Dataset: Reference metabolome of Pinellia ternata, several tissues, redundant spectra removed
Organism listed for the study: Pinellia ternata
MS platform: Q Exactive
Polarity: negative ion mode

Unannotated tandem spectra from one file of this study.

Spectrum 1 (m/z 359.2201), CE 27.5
59.0138 24
116.9285 2
277.2171 100
278.2201 9
359.2198 24

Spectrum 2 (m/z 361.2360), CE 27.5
59.0138 19
99.9258 3
279.2329 100
280.2364 9
361.2355 22

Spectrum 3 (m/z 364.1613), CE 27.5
61.9883 100

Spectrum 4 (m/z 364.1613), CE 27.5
61.9883 100

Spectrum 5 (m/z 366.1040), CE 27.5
61.9883 100

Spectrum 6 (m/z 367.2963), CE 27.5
62.9508 74
102.0853 81
128.1286 80
275.1614 100
314.3300 84

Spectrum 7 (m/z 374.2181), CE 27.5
59.0138 2
61.9883 100
217.0035 3

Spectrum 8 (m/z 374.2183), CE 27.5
51.9611 3
54.8995 3
59.0137 24
61.9883 100
65.0487 3
93.0001 3
174.9928 8
215.9608 5
217.0028 34
232.1092 10
290.1916 3
361.1101 3

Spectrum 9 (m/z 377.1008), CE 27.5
59.0139 66
61.9884 42
81.9865 25
87.0087 39
89.0247 26
113.0235 35
179.0565 34
341.1099 100
357.2112 30

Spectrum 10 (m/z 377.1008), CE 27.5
59.0139 100
179.0713 69
193.0707 35
341.1122 52

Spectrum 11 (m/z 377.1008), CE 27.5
59.0139 100
179.0713 69
193.0707 35
341.1122 52

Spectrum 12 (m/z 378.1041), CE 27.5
61.9883 100
161.0244 2

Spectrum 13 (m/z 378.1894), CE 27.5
61.9883 100
293.2125 3
378.1900 6

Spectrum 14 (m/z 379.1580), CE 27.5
84.9387 6
99.9258 72
100.9261 4
100.9337 15
115.9208 23
116.9286 100
117.9288 5
361.1476 2
375.1259 2
379.1579 69

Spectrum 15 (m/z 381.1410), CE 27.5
59.9671 3
61.9882 2
74.9907 27
91.0221 46
93.0014 17
159.0846 100
160.0868 5
161.0638 12
217.0025 2

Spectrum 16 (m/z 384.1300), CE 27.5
61.9884 55
70.9610 66
78.9170 45
146.0376 54
164.0487 48
179.0713 100
218.9748 89
262.2607 45

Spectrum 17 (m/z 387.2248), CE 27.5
59.0138 100
71.0138 58
73.0407 41
74.0248 51
85.0296 21
89.0244 51
101.0244 49
104.0353 21
113.0245 27
119.0351 26
143.1190 20
256.2029 22
357.2140 40
387.2284 84

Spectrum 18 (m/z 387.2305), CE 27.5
59.0137 81
61.9883 60
69.9489 100
162.2046 33

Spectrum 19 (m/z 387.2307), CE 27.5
59.0137 100
61.9882 62
65.0612 22
68.9154 22
103.0150 30
141.0168 41

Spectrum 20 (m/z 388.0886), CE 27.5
61.9883 100

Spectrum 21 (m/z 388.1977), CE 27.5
61.9883 100

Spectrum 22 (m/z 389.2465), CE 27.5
61.9882 100
81.0303 28
89.0975 25
116.9285 53
146.9660 32
218.8668 40

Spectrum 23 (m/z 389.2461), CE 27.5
61.9881 100
70.9342 40
96.9605 38
199.1028 39
236.0499 39

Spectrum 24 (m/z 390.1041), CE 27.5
61.9883 100

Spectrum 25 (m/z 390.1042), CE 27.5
61.9883 100

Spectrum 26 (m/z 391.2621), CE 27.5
59.0137 100
61.9574 42
61.9883 67
89.0848 43
116.9286 76
262.0583 42

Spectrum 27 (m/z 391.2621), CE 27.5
57.7315 48
59.0139 100
80.9651 96
96.3767 46

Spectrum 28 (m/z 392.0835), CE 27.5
59.0137 3
61.9883 100
123.0451 5
167.0349 26
191.0347 8
329.0876 11

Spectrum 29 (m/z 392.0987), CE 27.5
59.0139 2
61.9883 100

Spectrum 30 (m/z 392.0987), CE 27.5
61.9883 100

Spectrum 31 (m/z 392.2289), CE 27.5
61.9883 100

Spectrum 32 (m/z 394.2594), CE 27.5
69.5605 100
71.1167 34
90.4972 31
105.2633 35
128.0987 38
297.7722 41

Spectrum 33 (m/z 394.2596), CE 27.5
55.8527 78
71.0729 98
110.6560 76
151.2220 73
162.6288 77
174.6700 100

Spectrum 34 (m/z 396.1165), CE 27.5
61.9882 2
96.9600 2
99.9258 57
100.9259 3
115.9209 7
116.9285 11
118.8998 100
119.8999 4
119.9079 5
134.8946 5
135.9026 15
311.1678 2
360.1400 10
396.1161 43

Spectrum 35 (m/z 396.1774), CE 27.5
61.9883 100

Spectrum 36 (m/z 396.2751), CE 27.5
125.0223 75
155.1496 74
167.0152 75
345.3019 100

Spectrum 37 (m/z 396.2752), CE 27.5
52.9277 73
52.9547 70
68.0219 86
139.8683 78
147.0314 82
202.8035 73
369.2466 100

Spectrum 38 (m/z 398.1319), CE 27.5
99.9258 68
100.9260 4
100.9335 4
115.9209 9
116.9285 8
118.8997 100
119.8998 4
119.9078 4
134.8946 6
135.9026 21
362.1555 15
398.1320 68

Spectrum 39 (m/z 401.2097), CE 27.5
53.9445 14
59.0138 32
61.9883 24
64.9874 14
121.0299 100
313.0718 34
357.0644 16

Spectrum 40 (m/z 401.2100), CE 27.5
59.0136 21
61.9883 54
76.9903 16
121.0297 100
232.8443 20
313.0712 33
380.2823 20
389.4797 24

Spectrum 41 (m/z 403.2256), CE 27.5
52.9874 24
59.0136 68
61.9883 100
103.0151 27
111.0447 24
205.0930 23
225.2602 25
234.9852 27
248.1990 28
278.8261 25

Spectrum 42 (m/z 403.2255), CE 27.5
57.0116 28
61.9883 100
65.0143 33
85.9630 26
87.0088 50
235.7630 27
347.2557 31

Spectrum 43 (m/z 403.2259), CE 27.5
59.0137 40
61.9883 100
78.9590 62
81.0652 35
95.9135 32
137.0733 32
151.1687 31
152.9965 83
284.1954 36

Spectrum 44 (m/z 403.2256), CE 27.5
59.0139 42
61.9881 100
105.0430 35
112.9598 34
274.8135 45
304.3141 37
384.3666 42
398.6559 42

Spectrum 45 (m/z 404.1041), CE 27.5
61.9883 100

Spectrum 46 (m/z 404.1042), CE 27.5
61.9883 100
131.0825 3
214.0238 5
231.0493 4

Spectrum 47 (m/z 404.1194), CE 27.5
61.9883 100

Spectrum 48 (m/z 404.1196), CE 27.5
59.0138 5
61.9883 100

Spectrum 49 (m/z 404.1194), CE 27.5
59.0137 3
61.9883 100

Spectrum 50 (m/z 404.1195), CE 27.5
59.0137 6
61.9883 100
69.9521 4
179.0709 2
180.0755 2

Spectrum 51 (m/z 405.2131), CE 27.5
50.9934 15
59.0138 39
61.9884 20
75.9963 14
172.9568 13
303.2883 15
405.2137 100

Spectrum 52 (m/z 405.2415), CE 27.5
54.6180 21
56.4614 24
61.9883 65
69.3876 100
114.0075 24
192.6481 27

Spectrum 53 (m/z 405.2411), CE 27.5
61.9883 100
198.1274 42
270.9041 44
290.7971 34

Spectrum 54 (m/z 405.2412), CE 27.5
59.0138 70
61.9882 100
119.9378 31
119.9469 52
152.9961 39
199.2387 32
241.0643 37

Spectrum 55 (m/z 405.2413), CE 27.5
61.9883 67
87.0089 100
92.1028 51
178.8197 49
285.1749 53

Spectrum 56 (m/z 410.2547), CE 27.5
52.1003 43
58.3313 39
69.4949 85
69.4989 100
87.3971 35
89.0880 35
149.7319 36
293.9932 38

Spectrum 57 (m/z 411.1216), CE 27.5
70.7278 100
82.6031 80
114.0560 78
187.3008 79
211.1713 80
329.5835 82
406.4053 98

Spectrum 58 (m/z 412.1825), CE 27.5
59.0137 2
61.9883 100

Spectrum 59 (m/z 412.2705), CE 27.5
51.5980 22
61.9883 81
63.7714 26
67.5984 22
69.4624 100
76.3578 24
76.3620 19
88.5899 19
97.0666 24
104.6596 24
152.4037 22
191.2764 21
238.4962 24

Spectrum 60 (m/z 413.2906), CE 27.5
59.0138 100

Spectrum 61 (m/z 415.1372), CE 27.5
59.0138 71
89.0249 40
99.0090 28
99.9537 26
116.0717 46
174.0087 31
300.1335 27
330.0927 30
379.1612 100
415.1372 78

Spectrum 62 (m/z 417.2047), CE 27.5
59.0135 55
61.9883 69
73.9804 48
97.9902 37
103.9201 48
122.8943 100
132.0547 37
190.9931 48
233.9636 41
380.7339 40

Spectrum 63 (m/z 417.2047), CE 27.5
59.0137 88
61.9883 100
64.0066 37
167.8955 42
263.0016 49
310.7998 42

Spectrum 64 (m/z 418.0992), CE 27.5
59.0137 3
61.9883 100

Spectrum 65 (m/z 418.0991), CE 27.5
59.0137 3
61.9883 100

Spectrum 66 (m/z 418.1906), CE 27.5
153.8301 27
291.0909 87
359.1527 100
399.3978 32

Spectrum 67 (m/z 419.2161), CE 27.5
59.0138 94
103.0150 100
125.8734 3
126.8814 4
127.8704 3
128.8781 6
293.2116 2
313.0290 4
314.0328 3
315.0286 3
349.0056 2
350.0106 7
351.0033 12

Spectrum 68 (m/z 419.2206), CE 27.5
58.9175 20
61.9881 100
107.0249 20
237.7712 23

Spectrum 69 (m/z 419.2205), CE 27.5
59.0138 61
61.9883 100
240.0333 44
321.2935 42

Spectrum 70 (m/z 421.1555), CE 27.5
61.9880 40
69.9539 92
348.7837 38
418.4306 35
421.1542 100

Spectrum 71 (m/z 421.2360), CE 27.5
80.9168 3
163.1129 100
164.1163 6
339.2328 71
340.2363 9

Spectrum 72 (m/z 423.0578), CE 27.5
59.0138 7
71.0138 3
78.9590 26
79.9573 3
96.9601 100
96.9696 54
117.0346 3
145.0296 15
190.0271 5
205.0502 7
235.0282 5
261.0075 12
307.0780 3
325.0921 4

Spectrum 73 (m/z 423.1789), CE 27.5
59.0138 10
61.9881 9
96.9602 43
142.1254 4
149.0263 5
186.2403 5
382.0961 4
383.0344 5
387.2013 14
404.3872 5
423.1786 100

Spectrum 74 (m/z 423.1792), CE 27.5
59.0139 20
61.9882 8
71.0139 13
74.0247 9
89.0244 8
96.9602 14
101.0243 9
155.1210 7
347.3669 7
423.1793 100

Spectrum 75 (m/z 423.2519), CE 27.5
59.0135 100
61.9882 100
78.9528 87
216.9019 89
257.3131 90

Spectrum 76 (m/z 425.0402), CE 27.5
59.0138 72
141.9998 3
157.0357 6
159.0154 2
184.0099 5
185.0119 2
201.0255 100
202.0271 7
284.0102 5
343.0371 29
344.0386 5

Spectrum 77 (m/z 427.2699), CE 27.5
59.0138 100
61.9883 14
92.9283 10
118.9809 18
127.1379 11
174.9647 10
293.2123 17
305.2120 11

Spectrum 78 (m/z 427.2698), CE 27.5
59.0138 100
61.9880 18
74.0692 10
92.9282 12
227.0247 14
293.2103 16
311.2220 20
316.1289 12

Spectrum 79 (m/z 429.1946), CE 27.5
99.9258 6
100.9336 58
101.9336 3
115.9207 100
116.9208 5
116.9287 9
172.9544 9
255.2331 2
429.1952 10

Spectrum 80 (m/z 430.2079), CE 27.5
58.3317 31
59.0137 100
62.4568 35
69.6601 52
69.6636 79
76.4468 34
89.0244 32
96.8421 29
120.0810 29
124.1865 29
139.5977 32
213.3812 35
224.6405 40

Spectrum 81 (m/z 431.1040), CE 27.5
60.9930 13
88.9881 100

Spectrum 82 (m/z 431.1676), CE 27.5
59.0138 3
72.0090 11
88.9880 15
89.0244 3
134.0473 3
147.0451 36
164.0715 100
165.0748 5

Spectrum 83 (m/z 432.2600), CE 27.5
59.0138 3
61.9883 100
78.9590 4
152.9958 5
312.0599 2
338.2203 2

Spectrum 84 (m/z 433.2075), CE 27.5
59.0125 12
71.0124 11
85.0280 29
101.0228 11
119.0485 38
125.0227 14
151.0037 13
165.0194 12
193.0142 27
271.0610 12
313.0718 100
343.0824 25
387.2025 9
433.2072 70

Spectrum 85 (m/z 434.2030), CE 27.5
61.9883 100

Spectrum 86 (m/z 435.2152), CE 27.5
59.0137 100
61.9882 94
64.8917 29
65.9025 26
71.0137 28
89.0246 31
96.9597 41
101.0246 36
359.9393 27

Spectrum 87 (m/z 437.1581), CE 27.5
59.0135 7
71.0138 7
89.0246 9
91.0005 6
108.9162 6
124.1008 6
177.1936 6
203.1131 5
269.0247 6
437.1587 100

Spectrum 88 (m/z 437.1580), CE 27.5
59.0138 13
75.9219 5
89.0246 7
152.0723 5
168.0508 4
183.0355 5
279.0059 5
437.1581 100

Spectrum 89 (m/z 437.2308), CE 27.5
59.0137 100
61.9882 79
74.8755 30
140.8670 30
162.1867 32
180.9181 31
215.1651 62
313.3672 31
437.2285 42

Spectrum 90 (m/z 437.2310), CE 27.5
61.9882 79
96.9598 28
132.0211 46
133.0292 37
134.0373 28
160.0166 100
178.0276 23
340.0789 83

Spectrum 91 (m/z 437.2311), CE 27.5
59.0138 64
61.9882 100
151.0860 25
218.1139 31
294.3270 27
426.0784 34
437.2308 96
